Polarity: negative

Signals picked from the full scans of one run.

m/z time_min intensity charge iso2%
300.778 0.27 5.4e1 - -
250.932 0.27 4.9e1 - -
301.779 0.39 4.4e1 - -
246.931 0.41 4.9e1 - -
308.771 0.44 5.8e1 - -
305.773 0.53 7.0e1 - -
303.779 0.53 4.8e1 - -
303.774 0.56 4.3e1 - -
310.773 0.60 4.5e1 - -
307.775 0.65 6.0e1 - -
308.774 0.65 5.9e1 - -
516.881 0.71 9.4e2 1 60
500.904 0.71 9.0e2 - -
502.904 0.71 7.7e2 1 -
501.906 0.71 6.6e2 - -
386.927 0.71 6.5e2 - -
630.859 0.71 3.8e2 - -
388.927 0.71 3.6e2 1 -
646.836 0.71 3.3e2 - -
328.919 0.71 2.8e2 - -
744.835 0.71 2.1e2 - -
778.784 0.71 1.7e2 - -
615.882 0.71 1.5e2 - -
330.920 0.71 1.2e2 - -
604.856 0.71 1.1e2 - -
536.852 0.71 8.4e1 - -
262.924 0.71 8.0e1 - -
606.853 0.71 7.1e1 - -
288.925 0.73 9.6e2 1 25
402.904 0.73 9.1e2 1 42
273.952 0.73 7.6e2 - -
274.948 0.73 7.3e2 1 -
532.858 0.73 5.0e2 1 -
174.949 0.73 3.8e2 - -
304.905 0.73 3.3e2 - -
548.837 0.73 1.8e2 - -
130.978 0.73 1.7e2 - -
114.984 0.73 1.5e2 - -
146.955 0.73 1.2e2 - -
102.985 0.73 6.0e1 - -
